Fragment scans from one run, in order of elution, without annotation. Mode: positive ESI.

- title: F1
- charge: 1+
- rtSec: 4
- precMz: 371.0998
m/z;RA
91.057;181
149.045;43
267.000;43
268.978;66
281.050;35
285.009;1000
299.061;64
313.202;26
339.038;22
355.069;405
$$$$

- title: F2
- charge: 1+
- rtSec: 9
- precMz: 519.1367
m/z;RA
281.008;135
404.920;179
459.102;163
477.845;1000
495.759;227
500.493;192
501.105;409
502.013;226
503.051;380
507.345;416
$$$$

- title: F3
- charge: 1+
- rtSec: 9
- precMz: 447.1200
m/z;RA
149.045;291
167.055;140
216.949;567
234.960;284
258.938;196
261.074;257
343.015;457
359.029;146
360.027;157
361.025;1000
$$$$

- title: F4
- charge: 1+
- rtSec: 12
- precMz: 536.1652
m/z;RA
149.045;428
167.055;143
221.084;96
223.063;79
281.051;609
299.061;1000
341.017;68
344.976;265
359.028;157
415.036;343
$$$$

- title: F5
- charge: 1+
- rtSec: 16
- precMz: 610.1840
m/z;RA
149.045;135
221.084;264
239.095;152
281.050;116
285.009;377
299.061;220
355.069;1000
400.984;100
415.035;84
418.995;75
$$$$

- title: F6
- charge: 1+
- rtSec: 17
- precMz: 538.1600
m/z;RA
149.045;748
167.055;264
281.051;484
282.051;249
283.048;638
299.061;917
300.062;453
301.059;1000
346.973;376
417.034;642
$$$$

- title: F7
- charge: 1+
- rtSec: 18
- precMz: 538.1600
m/z;RA
280.999;97
281.983;59
282.967;124
504.205;22
505.115;407
519.480;49
520.421;154
521.129;1000
522.017;33
528.968;26
$$$$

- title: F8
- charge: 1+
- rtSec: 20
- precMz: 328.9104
m/z;RA
175.009;101
176.977;77
235.011;31
250.965;421
252.962;1000
268.192;41
287.862;50
310.164;99
311.158;360
312.002;86
$$$$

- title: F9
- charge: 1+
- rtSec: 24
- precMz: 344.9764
m/z;RA
199.101;46
213.059;103
227.098;54
245.164;48
299.211;51
301.121;45
326.148;193
327.130;1000
328.098;113
328.982;65
$$$$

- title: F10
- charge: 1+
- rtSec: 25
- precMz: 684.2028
m/z;RA
149.045;403
167.055;174
221.084;323
225.043;466
239.094;204
285.009;364
299.061;224
341.017;477
355.068;186
359.028;1000
$$$$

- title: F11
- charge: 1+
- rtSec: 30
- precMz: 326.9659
m/z;RA
133.014;212
177.055;118
221.068;94
251.036;745
253.117;94
269.159;125
280.179;105
308.144;987
309.142;1000
310.095;111
$$$$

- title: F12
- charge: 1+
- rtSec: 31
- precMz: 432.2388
m/z;RA
98.984;253
133.086;213
177.111;57
344.018;44
362.027;148
396.070;65
414.080;1000
414.179;49
414.258;109
432.241;600
$$$$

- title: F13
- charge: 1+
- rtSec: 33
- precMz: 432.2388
m/z;RA
320.894;136
322.910;92
388.263;50
396.096;48
397.196;64
413.400;67
414.186;653
415.226;1000
422.947;67
423.902;55
$$$$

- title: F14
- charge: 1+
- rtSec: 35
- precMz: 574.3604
m/z;RA
385.236;169
399.164;237
521.306;97
530.291;113
538.303;125
539.323;721
556.321;1000
557.306;735
565.059;235
565.807;172
$$$$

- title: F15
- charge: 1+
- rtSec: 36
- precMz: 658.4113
m/z;RA
605.553;101
614.304;108
622.502;136
623.373;238
639.695;135
640.447;653
641.480;1000
645.805;285
648.987;151
649.993;586
$$$$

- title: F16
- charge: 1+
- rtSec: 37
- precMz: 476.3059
m/z;RA
120.089;107
133.086;1000
168.105;84
177.111;242
238.050;492
253.060;204
413.080;102
441.071;484
458.252;140
459.286;121
$$$$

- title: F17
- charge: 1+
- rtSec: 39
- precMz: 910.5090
m/z;RA
282.992;165
650.609;417
850.337;163
866.576;138
883.679;175
892.665;1000
893.529;213
896.568;151
900.109;436
904.857;145
$$$$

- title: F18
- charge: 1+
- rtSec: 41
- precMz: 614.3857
m/z;RA
357.014;168
358.050;98
359.040;87
570.288;87
579.419;145
596.239;651
597.331;1000
598.126;98
601.692;161
605.750;437
$$$$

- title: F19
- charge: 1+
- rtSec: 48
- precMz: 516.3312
m/z;RA
470.854;134
472.205;193
473.218;161
480.365;174
481.265;212
494.516;119
498.298;1000
499.251;977
506.999;202
507.956;163
$$$$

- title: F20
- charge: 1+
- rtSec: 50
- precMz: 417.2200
m/z;RA
119.085;1000
120.089;646
121.092;143
346.975;58
357.316;21
417.225;140
$$$$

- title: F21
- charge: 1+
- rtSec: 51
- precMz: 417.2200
m/z;RA
119.027;756
120.063;412
121.059;162
297.094;259
357.238;86
373.149;158
381.248;174
399.213;1000
400.187;353
401.018;147
$$$$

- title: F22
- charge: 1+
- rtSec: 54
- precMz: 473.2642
m/z;RA
413.093;267
416.200;105
417.181;144
429.277;108
431.236;276
437.271;116
455.275;1000
456.403;292
463.699;128
464.531;177
$$$$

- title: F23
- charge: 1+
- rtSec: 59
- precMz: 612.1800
m/z;RA
221.054;66
355.047;639
356.061;346
357.035;1000
373.087;73
579.209;75
594.350;212
595.235;283
600.886;689
602.900;58
$$$$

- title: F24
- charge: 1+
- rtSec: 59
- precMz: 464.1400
m/z;RA
141.011;200
184.034;208
230.762;193
404.938;1000
446.002;239
$$$$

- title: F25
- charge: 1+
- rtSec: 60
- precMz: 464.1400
m/z;RA
252.063;64
403.978;111
420.364;130
429.323;129
437.285;56
445.536;143
446.190;1000
447.138;955
455.471;239
458.042;80
$$$$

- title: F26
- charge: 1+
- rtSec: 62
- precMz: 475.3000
m/z;RA
238.058;26
363.145;107
415.267;87
416.249;385
418.214;39
419.201;1000
431.261;45
457.258;261
458.181;89
466.341;57
$$$$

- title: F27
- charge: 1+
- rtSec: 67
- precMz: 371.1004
m/z;RA
91.057;161
111.044;33
149.045;67
266.996;46
268.262;122
268.979;86
281.051;52
285.009;1000
299.062;80
355.068;74
$$$$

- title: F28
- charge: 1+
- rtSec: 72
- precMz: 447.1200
m/z;RA
141.112;32
343.061;35
403.163;41
411.242;24
416.188;90
428.329;37
429.198;201
430.172;113
431.090;1000
438.062;23
$$$$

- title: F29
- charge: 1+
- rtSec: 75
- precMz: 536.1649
m/z;RA
149.045;419
167.055;150
221.084;89
223.063;87
281.051;583
299.061;1000
344.976;244
359.028;143
415.036;351
520.918;82
$$$$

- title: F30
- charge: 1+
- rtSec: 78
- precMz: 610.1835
m/z;RA
149.045;131
221.084;246
239.095;128
281.050;107
285.009;342
299.061;214
355.069;1000
400.984;97
415.036;70
418.994;78
$$$$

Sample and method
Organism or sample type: Homo sapiens
Instrument: LTQ Orbitrap Velos
Preparation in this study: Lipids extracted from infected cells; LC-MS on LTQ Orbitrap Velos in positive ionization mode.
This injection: method: lipidomics, positive ionization, LTQ Orbitrap Velos; dose: MOI 5; strain: 2B4; time: 72 h post-infection; material: cells; treatment: mock infection
Project: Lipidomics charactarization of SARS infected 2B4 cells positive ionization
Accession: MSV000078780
